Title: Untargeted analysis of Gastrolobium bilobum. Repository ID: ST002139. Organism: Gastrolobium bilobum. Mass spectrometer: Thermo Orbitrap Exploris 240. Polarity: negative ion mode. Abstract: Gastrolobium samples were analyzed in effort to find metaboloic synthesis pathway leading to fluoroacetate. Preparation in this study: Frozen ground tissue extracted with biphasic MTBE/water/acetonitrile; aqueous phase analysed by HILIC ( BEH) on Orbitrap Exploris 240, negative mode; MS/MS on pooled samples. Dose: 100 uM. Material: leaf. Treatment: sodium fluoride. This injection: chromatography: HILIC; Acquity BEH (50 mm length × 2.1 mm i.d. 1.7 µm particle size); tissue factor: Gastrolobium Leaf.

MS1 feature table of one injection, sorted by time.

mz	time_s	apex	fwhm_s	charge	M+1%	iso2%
93.0206	66	1.5e5	3	-	-	-
68.0016	66	1.2e5	2	-	-	-
184.0746	66	8.3e4	2	-	-	-
127.0037	66	7.2e4	3	-	-	-
492.3136	66	1.4e5	1	-	-	-
66.0098	66	9.4e4	3	-	-	-
344.9789	66	7.0e4	1	-	-	-
190.8424	66	5.7e4	1	-	-	-
223.0459	66	1.8e5	3	-	-	-
102.0196	66	1.1e5	3	-	-	-
294.0281	66	1.1e5	2	-	-	-
211.0936	67	1.5e5	3	-	-	-
296.9815	67	1.2e5	10	-	-	-
551.2706	67	1.0e5	3	-	-	-
434.2114	67	5.5e4	1	-	-	-
134.0472	67	7.3e4	6	-	-	-
291.0359	67	6.4e4	2	-	-	-
263.0407	67	2.9e5	3	-	-	-
307.0675	67	7.8e4	1	-	-	-
319.0671	67	6.0e4	2	-	-	-
112.9832	67	5.2e4	1	-	-	-
281.0514	68	3.3e5	2	-	-	-
433.2080	68	2.2e5	3	-	-	-
161.0820	68	6.0e4	3	-	-	-
325.1842	68	5.5e4	1	-	-	-
288.1535	68	7.6e4	3	-	-	-
267.0357	68	6.0e4	2	-	-	-
325.0778	68	1.8e5	1	-	-	-
304.0287	68	9.6e4	3	-	-	-
347.0616	68	8.8e4	1	-	-	-
100.0040	68	5.3e4	3	-	-	-
280.0311	68	1.8e5	3	-	-	-
292.0311	68	1.4e5	2	-	-	-
337.0777	68	1.1e5	2	-	-	-
353.1090	68	8.8e4	3	-	-	-
311.0188	68	7.5e4	1	-	-	-
365.0726	68	1.6e5	2	-	-	-
434.0939	68	1.2e5	3	-	-	-
88.0040	68	9.1e4	8	-	-	-
131.0350	68	8.1e4	7	-	-	-
165.0224	68	5.5e4	2	-	-	-
242.0670	68	1.9e5	4	-	-	-
250.0027	68	1.3e5	4	-	-	-
175.0611	68	1.1e5	3	-	-	-
337.0188	68	9.0e4	4	-	-	-
405.0062	68	7.5e4	2	-	-	-
287.1501	68	4.3e5	2	-	-	-
256.0197	69	4.8e5	7	-	-	-
450.1984	69	7.7e4	1	-	-	-
344.9787	69	6.3e4	1	-	-	-
356.0129	69	1.3e5	4	-	-	-
400.9448	69	1.1e5	4	-	-	-
331.9478	69	1.0e5	3	-	-	-
390.8703	69	7.6e4	3	-	-	-
272.9436	69	1.1e5	3	-	-	-
228.0838	69	1.1e5	4	-	-	-
270.9459	69	1.0e5	2	-	-	-
184.0363	69	5.6e4	2	-	-	-
309.0463	69	1.1e5	2	-	-	-
554.9967	69	8.7e4	4	-	-	-
311.1687	69	5.8e4	8	-	-	-
257.9866	69	5.3e4	2	-	-	-
100.9336	69	2.0e5	9	-	-	-
262.9051	69	7.3e4	1	-	-	-
403.0992	69	7.3e4	1	-	-	-
146.0347	69	7.1e4	1	-	-	-
417.0788	69	5.6e5	3	1	22	-
383.9904	69	1.3e5	3	-	-	-
317.0878	69	7.5e4	2	-	-	-
245.0677	70	1.2e5	3	-	-	-
129.9758	70	8.5e4	4	-	-	-
327.0235	70	1.3e5	2	-	-	-
340.9213	70	9.8e4	5	-	-	-
190.8425	70	8.4e4	2	-	-	-
322.9885	70	8.1e4	2	-	-	-
138.8600	70	5.2e4	1	-	-	-
272.0260	70	2.6e5	6	-	-	-
407.0520	70	2.5e5	3	1	24	-
280.9158	70	1.4e5	4	-	-	-
351.0570	70	1.2e5	3	-	-	-
360.9981	70	7.2e4	3	-	-	-
231.9393	70	6.8e4	4	-	-	-
344.0735	70	5.6e4	1	-	-	-
68.0142	70	5.6e4	2	-	-	-
292.0765	70	5.3e4	1	-	-	-
342.9870	70	2.5e5	3	-	-	-
173.9261	70	1.9e5	10	-	-	-
311.0498	70	1.9e5	3	-	-	-
388.9926	70	1.3e5	2	-	-	-
238.0092	70	7.8e4	5	-	-	-
255.0119	70	7.6e4	1	-	-	-
90.9998	70	3.4e5	2	-	-	-
302.0454	70	8.6e4	3	-	-	-
333.0940	70	7.6e4	5	-	-	-
159.0300	70	7.0e4	3	-	-	-
324.9864	70	8.5e4	2	-	-	-
321.0827	70	7.3e4	2	-	-	-
155.8742	71	1.8e5	14	-	-	-
337.0412	71	8.0e4	4	-	-	-
405.0063	71	7.1e4	3	-	-	-
244.0590	71	6.4e4	3	-	-	-
332.0737	71	5.9e4	1	-	-	-
68.0016	71	1.2e5	4	-	-	-
307.9347	71	1.1e5	4	-	-	-
291.0834	71	8.0e4	3	-	-	-
323.0235	71	7.5e4	8	-	-	-
391.1360	71	2.7e5	2	-	-	-
231.9240	71	6.1e4	1	-	-	-
308.0739	71	9.3e4	4	-	-	-
149.0455	71	5.1e5	7	-	-	-
129.9364	71	9.6e4	10	-	-	-
61.9894	71	6.1e4	2	-	-	-
325.1141	71	3.3e5	3	1	18	-
393.1017	71	6.3e4	2	-	-	-
202.0725	71	6.2e4	2	-	-	-
176.8174	71	5.6e4	11	-	-	-
189.9315	72	1.4e5	7	-	-	-
212.0412	72	1.3e5	5	-	-	-
315.0856	72	1.0e5	1	-	-	-
245.0069	72	7.8e4	5	-	-	-
436.8748	72	7.1e4	5	-	-	-
115.0037	72	5.4e4	1	-	-	-
342.1042	72	4.8e5	2	1	16	-
147.0663	72	3.1e5	4	-	-	-
245.9842	72	1.5e5	7	-	-	-
185.0222	72	1.4e5	3	-	-	-
226.0124	72	8.0e4	9	-	-	-
347.0981	72	6.2e4	2	-	-	-
328.0788	72	5.0e5	2	1	18	-
187.0193	72	6.1e4	2	-	-	-
248.9219	72	1.0e5	6	-	-	-
253.9929	72	6.4e4	2	-	-	-
84.0090	72	2.8e5	1	-	-	-
294.0467	72	6.4e4	2	-	-	-
157.8719	72	1.2e5	8	-	-	-
253.0314	73	2.2e5	9	-	-	-
245.8949	73	1.2e5	3	-	-	-
240.9022	73	1.1e5	3	-	-	-
268.0052	73	6.6e4	2	-	-	-
426.1984	73	5.9e4	2	-	-	-
136.9098	73	5.3e4	4	-	-	-
124.9840	73	7.5e4	4	-	-	-
236.8305	73	5.9e4	5	-	-	-
236.0412	73	5.7e4	3	-	-	-
234.0619	73	8.7e4	1	-	-	-
84.0091	73	3.7e5	2	-	-	-
207.9186	73	2.5e5	7	-	-	-
503.2110	73	1.2e5	2	-	-	-
159.8787	73	7.2e4	4	-	-	-
379.0998	73	6.1e4	2	-	-	-
192.9109	73	5.2e4	2	-	-	-
277.0396	73	4.0e5	3	1	24	-
186.8976	73	2.0e5	5	-	-	-
425.1948	73	1.7e5	2	-	-	-
474.2343	73	1.7e5	1	-	-	-
50.2463	73	6.3e4	2	-	-	-
132.8678	73	6.4e5	5	-	-	-
146.9660	73	4.9e5	5	-	-	-
239.9035	73	7.7e4	4	-	-	-
275.0522	73	6.7e4	2	-	-	-
243.8992	74	2.7e5	4	-	-	-
185.9493	74	5.6e4	3	-	-	-
120.0316	74	2.0e5	2	-	-	-
444.1723	74	8.8e4	2	-	-	-
146.0346	74	5.5e4	2	-	-	-
224.9088	74	1.6e5	5	-	-	-
190.8586	74	7.6e4	4	-	-	-
408.1511	74	7.5e4	1	-	-	-
388.0923	74	5.8e4	3	-	-	-
462.1701	74	8.0e4	2	-	-	-
144.9433	74	5.2e4	7	-	-	-
466.1931	74	1.6e5	3	-	-	-
212.8848	74	1.6e5	5	-	-	-
377.1090	74	1.4e5	2	-	-	-
168.8872	74	8.6e4	6	-	-	-
451.1377	74	8.2e4	2	-	-	-
325.1507	74	5.4e4	3	-	-	-
478.1566	74	4.2e5	2	1	21	-
191.9321	74	7.6e4	6	-	-	-
311.1348	74	6.8e4	3	-	-	-
461.1666	74	3.0e5	2	-	-	-
449.2027	74	1.1e5	3	-	-	-
394.0990	74	1.0e5	2	-	-	-
503.1776	74	6.8e4	1	-	-	-
213.8833	75	9.3e4	3	-	-	-
349.8672	75	8.8e4	5	-	-	-
331.1036	75	8.7e4	1	-	-	-
299.9192	75	6.3e4	3	-	-	-
325.1844	75	5.6e4	6	-	-	-
163.9288	75	5.5e4	6	-	-	-
506.1882	75	1.5e5	1	1	29	-
520.1672	75	8.0e4	1	-	-	-
204.0854	75	6.0e4	10	-	-	-
328.1249	75	5.3e4	3	-	-	-
148.9189	75	5.3e4	1	-	-	-
226.9092	75	6.6e4	4	-	-	-
159.8694	75	6.0e4	2	-	-	-
458.1518	75	5.4e4	1	-	-	-
189.0769	75	3.1e5	2	-	-	-
180.8996	75	1.6e5	5	-	-	-
568.2609	75	1.4e5	2	-	-	-
551.2709	75	1.2e5	1	-	-	-
489.1980	75	8.2e4	2	-	-	-
450.1981	75	4.2e5	5	1	23	-
386.8414	75	1.6e5	4	-	-	-
192.9287	75	1.5e5	6	-	-	-
258.9159	75	1.4e5	6	-	-	-
172.8679	75	7.5e4	3	-	-	-
146.0347	75	6.0e4	3	-	-	-
170.8709	75	1.4e5	2	-	-	-
165.0226	75	7.1e4	9	-	-	-
159.8868	75	6.5e4	7	-	-	-
182.8967	75	6.1e4	4	-	-	-
423.1792	76	1.0e5	3	-	-	-
370.1438	76	7.7e4	3	-	-	-
376.8124	76	6.3e4	3	-	-	-
245.0304	76	6.0e4	5	-	-	-
338.8593	76	5.9e4	3	-	-	-
285.9087	76	5.8e4	4	-	-	-
197.8898	76	2.3e5	4	-	-	-
102.9488	76	1.2e5	10	-	-	-
361.1088	76	7.2e4	2	-	-	-
487.1247	76	6.1e4	3	-	-	-
438.1302	76	6.1e4	2	-	-	-
326.8302	76	5.4e4	3	-	-	-
275.8798	76	5.3e4	3	-	-	-
336.8588	76	1.8e5	4	-	-	-
146.9234	76	8.7e4	8	-	-	-
68.9959	76	8.0e4	3	-	-	-
323.1348	76	6.9e4	3	-	-	-
179.0384	76	5.4e4	3	-	-	-
195.8553	76	5.4e4	2	-	-	-
369.1403	76	5.4e5	3	-	-	-
250.0429	76	1.3e5	1	-	-	-
199.8868	76	8.4e4	4	-	-	-
197.8523	76	5.8e4	5	-	-	-
348.8589	76	5.8e4	3	-	-	-
359.1115	76	2.7e5	3	1	18	-
267.0834	76	5.6e4	2	-	-	-
118.0226	76	5.8e5	1	-	-	-
437.1274	76	2.0e5	3	-	-	-
161.0820	76	1.5e5	3	-	-	-
227.0590	77	8.6e4	7	-	-	-
120.0292	77	2.1e5	1	-	-	-
68.9959	77	8.5e4	1	-	-	-
441.1615	77	2.7e5	2	1	33	30
360.0549	77	5.3e5	2	1	17	-
105.0103	77	2.7e5	1	-	-	-
410.0517	77	1.1e5	2	-	-	-
218.9507	77	6.9e4	4	-	-	-
465.1445	77	8.1e4	3	-	-	-
217.9475	78	1.1e5	3	-	-	-
284.9315	78	7.1e4	5	-	-	-
214.9488	78	6.2e4	2	-	-	-
291.0358	78	1.8e5	3	1	27	-
119.0236	78	1.6e5	3	-	-	-
448.1541	78	7.3e4	2	-	-	-
386.9900	78	7.1e4	1	-	-	-
316.7392	78	1.4e5	1	-	-	-
216.9441	78	6.0e5	4	-	-	-
120.0293	78	4.9e5	1	1	13	-
301.0153	78	4.4e5	3	1	21	16
519.1717	78	1.3e5	3	-	-	-
436.0731	78	6.7e4	2	-	-	-
350.0729	78	5.3e5	2	1	16	-
89.0244	78	4.5e5	13	-	-	-
73.0295	78	3.1e5	3	-	-	-
352.0795	78	1.8e5	2	-	-	-
269.9109	78	1.2e5	3	-	-	-
289.9685	78	1.2e5	2	-	-	-
388.8901	78	9.7e4	3	-	-	-
290.9720	78	8.1e4	2	-	-	-
308.0624	78	7.6e4	2	-	-	-
218.9444	78	5.5e4	3	-	-	-
288.9653	78	3.3e5	2	-	-	-
257.9474	78	1.7e5	3	1	28	17
362.8748	78	1.5e5	4	-	-	-
310.9471	78	8.2e4	1	-	-	-
68.9958	78	7.2e4	1	-	-	-
172.9543	78	6.8e4	4	-	-	-
258.0311	78	6.4e4	2	-	-	-
257.0280	78	1.7e5	2	-	-	-
231.0122	78	1.6e5	3	-	-	-
273.0018	78	1.1e5	2	-	-	-
201.9969	78	9.8e4	4	-	-	-
533.1872	78	8.6e4	2	-	-	-
298.0499	78	7.3e4	3	-	-	-
423.1792	78	6.8e4	1	-	-	-
59.0138	79	3.6e5	1	-	-	-
433.2080	79	3.4e5	5	1	33	-
505.2292	79	1.6e5	2	1	44	-
227.0539	79	7.9e4	4	-	-	-
106.0137	79	6.9e4	3	-	-	-
451.1374	79	6.8e4	1	-	-	-
261.9419	79	5.3e4	3	-	-	-
206.9153	79	3.7e5	4	-	-	-
478.1568	79	2.3e5	1	1	28	-
274.9495	79	9.6e4	2	-	-	-
235.9186	79	8.6e4	3	-	-	-
297.0464	79	3.1e5	3	-	-	-
461.1666	79	2.0e5	1	1	30	-
214.9177	79	1.4e5	3	-	-	-
208.9123	79	1.3e5	3	-	-	-
199.9418	79	9.9e4	4	-	-	-
194.9061	79	7.1e4	5	-	-	-
262.9759	79	5.6e4	1	-	-	-
161.0092	79	1.4e5	3	-	-	-
279.8579	79	1.1e5	2	-	-	-
60.0172	79	7.9e4	2	-	-	-
374.8742	79	5.3e4	2	-	-	-
255.8222	79	5.0e5	2	-	-	-
59.0138	79	3.9e5	1	-	-	-
297.8691	79	1.2e5	2	-	-	-
277.8609	79	9.8e4	2	-	-	-
61.0205	79	7.4e4	3	-	-	-
185.0067	79	7.1e4	4	-	-	-
229.8655	79	6.8e4	1	-	-	-
281.8549	79	5.4e4	1	-	-	-
228.8762	79	5.2e4	2	-	-	-
189.0041	79	4.6e5	2	-	-	-
261.8925	79	1.8e5	2	-	-	-
291.1351	79	1.7e5	1	-	-	-
299.8660	79	1.6e5	1	-	-	-
259.8161	79	1.6e5	1	-	-	-
242.8921	79	1.4e5	3	-	-	-
192.8997	79	1.3e5	3	-	-	-
197.8080	79	1.1e5	1	-	-	-
241.8842	79	1.1e5	2	-	-	-
216.9155	79	9.9e4	3	-	-	-
232.7639	79	6.4e4	4	-	-	-
226.8013	79	6.1e4	9	-	-	-
288.9290	79	5.6e4	2	-	-	-
194.8968	79	5.5e4	2	-	-	-
243.9317	79	5.4e4	3	-	-	-
257.8192	79	4.2e5	2	-	-	-
245.1296	79	1.9e5	1	-	-	-
186.0561	79	1.7e5	1	-	-	-
283.0307	79	1.2e5	2	-	-	-
178.8152	79	1.0e5	4	-	-	-
195.8109	79	9.8e4	1	-	-	-
244.8891	79	9.6e4	3	-	-	-
315.8846	79	9.0e4	1	-	-	-
243.8812	79	7.8e4	2	-	-	-
311.9233	79	7.5e4	1	-	-	-
301.8630	79	7.2e4	1	-	-	-
296.9304	79	7.2e4	3	-	-	-
325.1843	79	5.4e4	5	-	-	-
242.0154	80	4.4e5	3	-	-	-
159.0299	80	4.1e5	2	-	-	-
297.0371	80	2.3e5	4	-	-	-
353.1090	80	1.2e5	2	-	-	-
185.9261	80	1.1e5	2	-	-	-
172.8305	80	7.5e4	1	-	-	-
227.8687	80	7.5e4	2	-	-	-
202.0180	80	6.4e4	1	-	-	-
547.2035	80	6.3e4	1	-	-	-
263.8895	80	1.2e5	2	-	-	-
199.8050	80	7.4e4	2	-	-	-
287.0903	80	7.3e4	2	-	-	-
242.0517	80	7.2e4	3	-	-	-
188.8877	80	6.1e4	4	-	-	-
475.1822	80	3.1e5	2	-	-	-
138.8600	80	1.0e5	2	-	-	-
163.9858	80	5.7e4	5	-	-	-
492.1722	80	2.1e5	2	1	28	-
61.9892	80	5.9e4	2	-	-	-
314.1094	80	2.6e5	2	1	15	-
224.0048	80	2.6e5	3	-	-	-
297.1192	80	2.2e5	2	-	-	-
370.0991	80	2.1e5	2	-	-	-
293.0127	80	1.6e5	3	-	-	-
351.0570	80	1.3e5	2	-	-	-
143.8652	80	9.9e4	2	-	-	-
177.0629	80	7.1e4	2	-	-	-
189.0768	80	2.4e5	2	-	-	-
427.1612	80	1.5e5	1	-	-	-
205.9942	80	1.2e5	2	-	-	-
164.0717	80	5.6e4	2	-	-	-
224.8035	80	9.2e4	7	-	-	-
68.0142	80	7.3e4	4	-	-	-
515.1384	80	6.7e4	1	-	-	-
275.0021	80	6.0e4	2	-	-	-
492.1361	80	5.4e4	1	-	-	-
185.8657	81	2.1e5	4	-	-	-
202.9287	81	1.6e5	5	-	-	-
311.1348	81	1.2e5	2	-	-	-
208.0615	81	8.1e4	2	-	-	-
243.8992	81	5.6e4	2	-	-	-
304.0291	81	5.2e4	3	-	-	-
447.1509	81	6.3e5	1	1	23	5
136.8630	81	4.9e5	7	-	-	-
437.1222	81	2.9e5	1	-	-	-
505.1564	81	6.4e4	2	-	-	-
191.8551	81	3.8e5	10	-	-	-
214.9964	81	1.9e5	3	-	-	-
146.9660	81	1.7e5	2	-	-	-
366.8572	81	1.1e5	3	-	-	-
348.8591	81	8.7e4	7	-	-	-
328.1251	81	8.3e4	2	-	-	-
466.1934	81	7.5e4	2	-	-	-
